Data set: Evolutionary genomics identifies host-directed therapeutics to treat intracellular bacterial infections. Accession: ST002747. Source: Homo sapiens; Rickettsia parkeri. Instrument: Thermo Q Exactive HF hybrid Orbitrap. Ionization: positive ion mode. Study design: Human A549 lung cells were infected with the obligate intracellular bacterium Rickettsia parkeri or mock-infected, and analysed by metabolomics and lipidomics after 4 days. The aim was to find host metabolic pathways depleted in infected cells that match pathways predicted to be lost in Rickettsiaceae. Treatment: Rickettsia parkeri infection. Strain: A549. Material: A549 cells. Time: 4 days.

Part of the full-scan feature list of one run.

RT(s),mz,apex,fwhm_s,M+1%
374,762.220,2.0e6,3,-
374,1458.115,1.9e6,6,-
374,892.671,1.6e6,2,-
374,1486.126,1.2e6,5,-
374,763.000,1.2e6,3,-
374,849.701,1.2e6,3,-
374,721.560,1.0e6,2,-
374,1532.161,4.1e6,4,94
374,706.564,2.9e6,5,-
374,1433.109,1.3e6,5,-
374,719.541,8.8e5,2,-
375,550.629,4.1e6,5,43
375,827.667,2.5e6,4,-
375,829.677,9.6e5,2,-
375,1547.221,5.2e6,5,-
375,801.652,2.2e6,9,-
375,767.580,2.1e6,5,-
375,1467.150,1.7e6,4,-
375,705.559,1.0e7,10,-
375,810.599,7.2e6,9,-
375,891.666,5.3e6,5,-
375,1573.249,2.7e6,8,-
375,804.590,2.6e6,4,46
376,1558.197,5.2e6,5,-
376,936.651,2.0e6,4,-
376,828.668,1.7e6,4,-
376,812.717,1.6e6,4,-
376,853.647,1.4e6,2,-
377,1492.165,7.3e6,7,74
377,790.026,3.7e6,4,-
377,1520.181,2.9e6,9,-
377,789.238,2.9e6,5,-
377,394.049,1.6e6,6,-
377,394.313,1.5e6,6,-
377,1546.212,5.2e6,5,-
377,1548.231,4.9e6,9,87
377,788.263,3.4e6,4,-
377,787.341,5.9e6,6,39
377,790.882,4.4e6,3,-
377,789.509,3.9e6,6,-
377,1522.213,2.6e6,8,67
378,789.024,7.7e6,7,136
378,301.797,5.8e6,5,-
378,889.738,3.3e6,7,85
378,394.300,1.9e6,5,-
378,394.063,1.6e6,5,-
378,394.552,1.1e6,3,-
378,789.551,7.9e6,7,106
378,848.654,7.8e6,6,-
378,788.237,5.5e6,5,-
378,847.676,2.2e6,7,-
378,799.600,1.7e6,10,-
379,1580.239,8.8e6,5,24
379,819.595,6.3e6,13,-
379,788.199,6.2e6,6,50
379,1519.182,4.6e6,7,-
379,875.722,4.4e6,6,56
379,790.012,3.3e6,7,-
379,794.839,2.0e6,6,-
379,782.468,1.9e6,6,-
379,731.576,4.4e6,13,-
380,849.657,5.1e6,6,-
380,813.627,1.3e6,3,-
380,1528.165,2.8e6,4,96
381,538.539,1.4e6,7,-
381,1586.238,6.3e6,3,85
381,846.671,3.8e6,9,-
382,1498.122,4.2e6,3,114
382,818.643,3.8e6,6,-
382,1554.185,1.5e6,3,118
382,1530.178,2.6e6,5,86
382,1510.122,2.0e6,2,79
383,629.551,6.5e6,4,38
383,870.623,4.1e6,12,57
383,852.649,3.7e6,6,63
383,1574.249,3.4e6,11,67
383,1524.135,2.7e6,4,-
383,1566.151,2.4e6,2,94
383,871.691,1.9e6,4,-
383,774.594,1.6e6,3,-
383,814.215,1.6e6,8,-
383,815.036,1.4e6,5,-
383,766.576,5.0e6,7,53
383,873.691,2.4e6,6,-
383,857.675,2.1e6,3,-
383,705.563,1.1e6,3,-
383,634.541,8.7e6,4,36
383,1568.201,5.2e6,4,105
383,785.623,3.7e6,4,-
383,790.563,3.1e6,7,44
383,1532.192,2.1e6,2,-
383,815.954,1.7e6,5,-
383,813.294,1.6e6,5,-
383,808.624,1.0e6,6,-
383,612.501,8.7e5,2,-
383,726.544,8.7e5,3,-
383,745.558,7.7e5,3,-
384,549.488,3.7e6,3,33
384,1490.119,1.9e6,2,64
384,611.646,1.8e6,4,-
384,590.484,1.5e6,8,-
384,745.594,1.2e6,13,-
384,625.660,1.0e6,2,-
384,891.666,4.3e6,8,-
384,1484.919,4.1e6,5,83
384,915.753,1.9e6,6,60
384,814.205,1.8e6,2,-
384,1592.200,1.3e6,7,-
384,546.523,9.8e5,3,-
385,804.591,9.7e6,5,55
385,836.614,6.3e6,6,51
385,872.687,4.3e6,6,-
385,856.691,1.6e6,5,-
385,1548.136,1.5e6,2,78
385,815.076,1.0e6,4,-
385,301.797,3.4e6,3,-
385,1517.149,1.3e6,2,-
385,579.535,1.1e6,5,-
385,879.665,1.1e6,7,-
385,823.469,9.1e5,7,-
385,580.539,8.4e5,3,-
385,827.667,2.3e6,5,38
385,664.458,2.2e6,17,-
385,901.739,1.7e6,6,62
385,1593.205,1.4e6,5,-
385,813.625,7.8e5,2,-
386,575.503,4.2e6,9,41
386,836.655,1.5e6,10,-
386,593.514,1.4e6,10,-
386,1281.841,3.9e6,4,69
386,692.522,7.9e5,5,-
386,624.640,7.7e5,5,-
387,681.483,2.1e6,15,-
387,878.663,1.5e6,7,-
387,890.663,8.5e6,7,-
387,787.671,8.1e6,5,34
387,846.641,4.0e6,5,65
387,833.650,1.8e6,3,-
387,721.593,1.7e6,11,-
387,854.675,1.7e6,4,45
387,863.635,1.4e6,5,-
387,898.700,1.1e6,9,-
387,548.540,6.3e6,5,39
387,301.791,3.3e6,4,-
387,537.536,2.7e6,16,-
387,718.573,2.6e6,14,55
387,1466.117,1.9e6,3,95
387,665.513,9.8e5,5,-
387,588.534,9.0e5,4,-
388,761.656,7.0e6,4,55
388,615.496,5.7e6,10,46
388,631.471,1.6e6,9,-
388,862.630,1.5e6,11,-
388,1474.121,1.4e6,6,96
388,697.366,1.2e6,6,-
388,1531.212,1.0e6,2,-
388,339.289,4.8e6,11,-
388,311.258,4.7e6,8,28
388,1524.135,4.1e6,3,95
388,313.274,3.9e6,4,23
388,589.481,3.9e6,9,-
388,340.293,1.9e6,8,-
388,550.555,1.6e6,4,-
388,1516.132,1.2e6,9,-
389,1557.231,3.2e6,4,94
389,1545.205,2.7e6,3,56
389,756.634,1.5e6,4,58
389,1181.986,1.4e6,5,-
389,1542.182,5.3e6,4,88
389,768.552,3.6e6,7,-
389,1534.177,2.9e6,6,86
389,782.650,1.7e6,4,51
389,1463.125,1.7e6,4,-
389,747.727,1.6e6,5,56
389,1532.204,1.5e6,4,89
389,1590.166,1.1e6,5,128
389,341.243,7.8e5,12,-
389,837.686,7.6e6,11,-
389,761.589,4.6e6,17,-
389,510.525,2.9e6,5,-
389,833.674,2.4e6,4,-
389,1588.218,2.0e6,5,51
389,839.691,1.3e6,8,-
389,827.633,1.3e6,2,-
389,1504.146,1.1e6,5,-
389,688.551,9.7e5,3,-
389,1521.155,8.1e5,2,-
390,716.559,1.1e7,7,45
390,1560.193,5.0e6,6,100
390,1548.197,1.7e6,6,119
390,1508.146,1.5e6,5,85
390,746.950,1.5e6,5,65
390,745.396,1.2e6,5,-
390,373.027,8.0e5,3,-
390,1462.122,1.8e6,5,-
390,746.214,1.5e6,4,-
390,1339.077,1.2e6,6,88
390,1506.150,1.0e6,5,-
390,1154.761,8.5e5,9,-
390,844.654,7.7e5,4,-
